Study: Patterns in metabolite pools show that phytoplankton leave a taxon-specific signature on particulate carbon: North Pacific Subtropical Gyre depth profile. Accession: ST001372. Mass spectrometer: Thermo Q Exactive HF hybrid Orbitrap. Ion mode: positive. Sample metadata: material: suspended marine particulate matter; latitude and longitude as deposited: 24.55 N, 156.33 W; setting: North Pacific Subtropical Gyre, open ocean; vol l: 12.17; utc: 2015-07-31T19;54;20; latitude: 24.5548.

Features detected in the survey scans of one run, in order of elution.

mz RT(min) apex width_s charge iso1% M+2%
112.040 2.46 5.2e4 70 - - -
187.133 2.46 4.9e4 3 - - -
169.086 2.46 4.2e4 137 - - -
145.050 2.46 4.0e4 2 - - -
132.102 2.46 3.9e4 21 - - -
129.091 2.46 3.9e4 143 - - -
142.086 2.46 3.8e4 15 - - -
157.122 2.46 3.7e4 122 - - -
164.136 2.46 3.6e4 15 - - -
144.102 2.46 3.4e4 122 - - -
150.085 2.46 3.4e4 13 - - -
216.096 2.46 1.1e5 16 - - -
190.073 2.46 4.8e4 4 - - -
153.128 2.46 4.1e4 20 - - -
445.121 2.46 3.3e4 123 - - -
142.052 2.47 4.7e4 5 - - -
135.117 2.47 4.1e4 11 - - -
146.129 2.48 4.3e4 153 - - -
139.087 2.48 3.5e4 145 - - -
153.066 2.48 3.2e4 124 - - -
214.115 2.49 4.2e4 10 - - -
136.062 2.49 2.2e5 1 - - -
214.900 2.49 3.4e4 13 - - -
261.158 2.50 3.5e4 4 - - -
152.057 2.51 7.3e4 5 - - -
176.972 2.52 6.9e4 192 - - -
136.062 2.52 3.8e5 3 - - -
119.086 2.52 3.6e4 194 - - -
127.050 2.53 1.2e5 19 - - -
142.053 2.53 3.8e4 3 - - -
148.977 2.55 1.3e5 168 - - -
700.352 2.55 4.6e4 12 - - -
245.186 2.55 1.7e5 5 1 17 -
159.969 2.56 1.5e5 146 - - -
109.102 2.56 1.3e5 149 - - -
113.024 2.56 1.1e5 1 - - -
159.011 2.56 9.2e4 3 - - -
118.069 2.56 4.3e4 12 - - -
121.102 2.56 3.3e4 67 - - -
295.165 2.57 8.2e4 5 - - -
